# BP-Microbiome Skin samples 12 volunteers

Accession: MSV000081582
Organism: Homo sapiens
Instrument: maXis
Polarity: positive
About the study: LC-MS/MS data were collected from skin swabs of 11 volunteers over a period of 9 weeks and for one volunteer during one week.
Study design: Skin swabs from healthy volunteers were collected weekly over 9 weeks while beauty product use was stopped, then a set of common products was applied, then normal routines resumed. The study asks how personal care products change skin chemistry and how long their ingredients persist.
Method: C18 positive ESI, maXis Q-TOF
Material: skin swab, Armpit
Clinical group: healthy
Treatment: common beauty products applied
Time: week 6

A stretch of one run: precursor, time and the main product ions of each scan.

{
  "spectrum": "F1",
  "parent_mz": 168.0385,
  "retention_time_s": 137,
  "mass_to_charge": [168.0380,151.0748,143.9958,121.0837,109.0650,108.0439,93.9329,85.0427,84.9584],
  "rel_int": [51,66,96,74,39,100,51,46,47]
}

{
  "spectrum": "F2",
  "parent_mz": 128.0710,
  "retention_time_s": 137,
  "mass_to_charge": [128.0713,110.0617,99.0030,82.0688],
  "rel_int": [100,29,33,44]
}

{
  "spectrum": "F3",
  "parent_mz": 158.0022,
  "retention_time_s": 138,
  "mass_to_charge": [152.9522,146.9666,141.0886,139.9622,134.0570,125.0097,115.0790,114.0874,113.0578,107.0071,106.9909,99.0525,93.0660],
  "rel_int": [34,28,26,31,33,32,34,34,29,22,100,18,33]
}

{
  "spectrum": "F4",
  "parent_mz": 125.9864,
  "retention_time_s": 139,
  "mass_to_charge": [110.0576,108.0440,84.9592],
  "rel_int": [44,88,100]
}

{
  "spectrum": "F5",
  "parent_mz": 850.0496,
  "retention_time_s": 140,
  "mass_to_charge": [846.9861,809.0045,807.9976,802.7663,776.0036,678.8812,652.8603,644.8397,642.8120,638.0129,509.8739,507.0007,501.8887,501.1654,459.2201,368.8785,359.9596,321.9273,299.9290,276.9555,272.9572,247.9288],
  "rel_int": [22,39,100,36,28,25,25,25,30,26,29,24,24,29,24,26,26,29,32,27,32,24]
}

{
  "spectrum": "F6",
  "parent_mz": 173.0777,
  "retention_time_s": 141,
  "mass_to_charge": [173.0766,150.0114,144.1128,132.0050,97.0624,85.0611],
  "rel_int": [100,43,55,38,41,41]
}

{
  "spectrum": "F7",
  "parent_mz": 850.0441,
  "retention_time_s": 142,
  "mass_to_charge": [850.0526,848.3346,809.4429,808.9991,807.9954,745.7374,721.8030,708.8519,668.0994,664.7637,655.9877,609.7233,582.0850,580.1107,535.7294,531.1979,458.7814,348.2752,300.8588,268.9847,267.0191,247.9319],
  "rel_int": [96,34,38,44,100,81,32,33,30,41,29,38,29,33,35,35,47,34,35,33,46,32]
}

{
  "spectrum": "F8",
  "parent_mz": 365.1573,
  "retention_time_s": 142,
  "mass_to_charge": [365.1569,361.4485,356.7661,336.8919,331.1589,323.9492,306.7698,306.1122,288.2061,252.1219,238.0783,228.1001,225.2240,204.9333,197.1070,175.0335,167.9222,167.0706],
  "rel_int": [100,4,5,8,4,8,7,9,5,7,7,9,9,7,8,6,7,5]
}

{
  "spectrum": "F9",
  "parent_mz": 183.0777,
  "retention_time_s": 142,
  "mass_to_charge": [183.0802,179.0219,177.9834,176.9189,167.0167,164.0193,162.0031,161.0641,159.9687,156.9734,145.0187,141.9574,139.0550,126.0398,118.9366,114.9554,97.9694,96.9743,95.0848,89.0580,88.9305,83.0835],
  "rel_int": [100,6,13,13,7,6,13,26,8,12,18,17,15,12,5,6,8,11,9,6,7,8]
}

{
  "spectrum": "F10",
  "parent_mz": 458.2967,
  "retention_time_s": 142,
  "mass_to_charge": [437.2862,387.2697,341.0385,328.2104,327.2037,324.8372,307.9548,304.9412,265.1805,258.9602,239.1438,232.9806,227.0865,221.1319,200.1410,195.1221,192.8463,177.1226,134.0962,133.1197,133.0844,132.1033],
  "rel_int": [17,18,24,24,100,19,18,18,19,15,19,17,15,17,20,23,18,21,23,19,48,58]
}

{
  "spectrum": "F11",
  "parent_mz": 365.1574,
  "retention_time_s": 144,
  "mass_to_charge": [365.1592,363.1744,335.1537,319.0732,267.2336,266.0455,256.0573,247.9883,231.0487,186.8345,175.1439,167.0680,164.9244,142.9506,118.0839],
  "rel_int": [100,14,21,20,11,5,20,10,19,14,24,18,10,15,25]
}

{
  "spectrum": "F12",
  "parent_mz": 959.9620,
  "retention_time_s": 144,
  "mass_to_charge": [959.9585,950.4935,860.7468,860.1870,856.1573,839.8737,757.2409,744.0067,733.9395,695.2263,670.7996,657.1898,581.9459,503.6537,462.7412,443.6651,404.9874,387.8508,384.9319,367.9055,248.9314,186.0067],
  "rel_int": [100,31,29,37,28,29,26,33,28,33,27,32,26,26,33,46,27,33,27,31,31,35]
}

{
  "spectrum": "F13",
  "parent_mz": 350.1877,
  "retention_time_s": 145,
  "mass_to_charge": [350.1865,347.0040,345.0663,333.3112,333.1479,311.1970,294.8756,281.1428,265.1352,189.0446,176.1002,158.9897,154.9377],
  "rel_int": [100,22,28,35,45,36,28,17,27,36,33,11,44]
}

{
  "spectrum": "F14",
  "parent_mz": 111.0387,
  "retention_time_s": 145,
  "mass_to_charge": [99.0117,96.0077,88.0236,87.0008],
  "rel_int": [85,74,97,100]
}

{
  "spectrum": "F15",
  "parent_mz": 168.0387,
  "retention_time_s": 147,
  "mass_to_charge": [164.0347,151.0969,148.9155,143.9963,139.9858,125.9854,123.0804,109.0662,108.0379],
  "rel_int": [72,54,9,56,44,100,44,48,53]
}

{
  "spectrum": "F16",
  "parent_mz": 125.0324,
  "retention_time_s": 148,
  "mass_to_charge": [120.9876,115.0876,108.0420,84.9593],
  "rel_int": [22,12,6,100]
}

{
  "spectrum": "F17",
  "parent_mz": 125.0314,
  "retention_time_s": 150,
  "mass_to_charge": [84.9584,80.0050],
  "rel_int": [100,68]
}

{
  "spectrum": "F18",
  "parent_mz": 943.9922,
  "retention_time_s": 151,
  "mass_to_charge": [943.9847,846.9221,819.9051,796.9865,794.3678,779.2017,721.7600,717.7549,699.7408,699.2098,661.0426,656.8430,654.9950,594.6986,546.7961,516.8728,423.9500,385.0878,381.0532,373.0592,322.9409,291.0894],
  "rel_int": [100,13,12,14,11,11,19,11,10,10,12,10,10,10,14,14,13,11,10,14,10,12]
}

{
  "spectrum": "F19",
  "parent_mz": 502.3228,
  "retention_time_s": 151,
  "mass_to_charge": [429.9798,372.2304,371.2913,371.2275,369.7493,366.8690,345.0071,337.1289,327.2059,309.1977,267.0125,252.9272,239.1529,237.9064,233.1140,221.1376,201.0757,177.1410,135.0763,134.9977,133.0902,132.1058],
  "rel_int": [11,25,14,100,14,12,8,12,9,13,14,9,11,10,15,12,12,14,7,10,17,14]
}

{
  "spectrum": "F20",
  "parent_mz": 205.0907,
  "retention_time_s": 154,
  "mass_to_charge": [195.9866,187.0955,161.0643,149.0173,144.9995,128.1037,115.0727],
  "rel_int": [98,100,28,84,60,10,88]
}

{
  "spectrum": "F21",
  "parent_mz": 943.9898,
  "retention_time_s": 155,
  "mass_to_charge": [943.9880,873.0030,850.0208,841.3265,813.0048,759.3051,722.5995,715.8610,669.5135,643.1501,595.7322,595.1404,591.0497,580.2212,580.0249,547.8663,543.1168,424.8965,280.8331,243.1445,233.8280,229.9323],
  "rel_int": [100,7,8,9,7,7,7,7,9,8,7,8,9,8,8,7,7,11,8,8,7,11]
}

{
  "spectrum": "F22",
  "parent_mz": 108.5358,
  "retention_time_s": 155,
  "mass_to_charge": [98.5144],
  "rel_int": [100]
}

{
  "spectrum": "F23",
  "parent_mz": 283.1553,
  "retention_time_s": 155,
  "mass_to_charge": [239.1470,207.1362,206.0077,203.1786,195.1250,173.9569,173.1556,173.1347,170.0853,169.9790,144.9589,89.0580],
  "rel_int": [88,79,27,75,30,39,57,79,93,100,84,58]
}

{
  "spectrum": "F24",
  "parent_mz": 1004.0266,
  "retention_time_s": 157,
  "mass_to_charge": [945.1149,944.9832,943.9948,935.2285,872.0109,817.9664,790.0718,751.8085,748.0959,738.3304,738.0063,720.3785,710.6107,678.9492,673.9600,670.8620,610.0676,542.3991,417.1469,400.0544,371.9969,84.9109],
  "rel_int": [16,40,100,21,17,26,14,23,19,16,15,16,14,23,14,16,17,14,15,14,20,21]
}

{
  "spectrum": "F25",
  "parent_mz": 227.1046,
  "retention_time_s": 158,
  "mass_to_charge": [227.1046,207.0606,206.0990,205.0931,204.9619,204.9164,196.1343,189.0412,186.9624,185.9770,184.9672,183.1441,183.0776,181.0411,181.0143,174.0686,163.0306,161.0631,152.0637,139.0583,115.0066,110.0785],
  "rel_int": [100,6,8,16,5,6,6,10,5,8,4,5,8,8,5,7,7,8,9,9,5,7]
}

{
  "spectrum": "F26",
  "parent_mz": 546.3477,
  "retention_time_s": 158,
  "mass_to_charge": [546.3478,526.9870,513.9355,416.2601,415.2567,415.1152,407.1267,397.4780,396.9788,309.1945,271.1082,221.1403,177.1086,143.0101,141.9566,134.0871,133.0891,132.1010,128.0700,111.1133,89.0656,86.0928],
  "rel_int": [37,20,19,42,100,23,24,23,18,16,22,24,22,16,19,21,39,23,19,18,21,18]
}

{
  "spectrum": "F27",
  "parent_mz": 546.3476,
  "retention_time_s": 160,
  "mass_to_charge": [546.3458,500.1491,465.7224,445.9754,444.3355,421.9921,416.2542,415.2561,387.1036,376.9167,366.8922,339.1396,337.0963,332.7962,293.1374,283.1731,283.0193,177.1174,133.0819,132.1010,132.0736,89.0562],
  "rel_int": [15,15,13,20,14,13,21,100,24,16,18,18,16,19,17,14,16,17,18,19,22,18]
}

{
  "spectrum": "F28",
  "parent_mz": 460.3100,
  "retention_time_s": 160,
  "mass_to_charge": [439.2047,438.2804,416.2499,416.1729,415.2407,401.3156,386.9589,380.9604,334.1538,327.1990,251.1728,251.1255,247.0939,245.1137,203.0680,194.9362,184.9482,180.9742,177.0671,134.9078,133.0830,133.0486],
  "rel_int": [41,61,50,61,100,36,43,47,62,61,65,41,40,47,48,50,56,45,63,45,53,66]
}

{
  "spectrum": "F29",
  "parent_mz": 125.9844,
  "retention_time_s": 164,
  "mass_to_charge": [115.0193,108.0440,84.9566,81.0289],
  "rel_int": [100,84,69,76]
}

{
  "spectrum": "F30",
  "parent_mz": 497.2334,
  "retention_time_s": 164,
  "mass_to_charge": [497.2357,494.8327,480.0168,479.2375,451.4787,447.3446,439.9588,436.3554,407.9088,367.0747,361.9398,355.9179,339.1174,338.8649,243.8857,243.0080,239.0638,207.0302,176.8766,172.2020,137.0605,115.1132],
  "rel_int": [100,4,3,3,4,3,3,3,4,4,3,4,5,4,3,3,4,3,4,3,5,3]
}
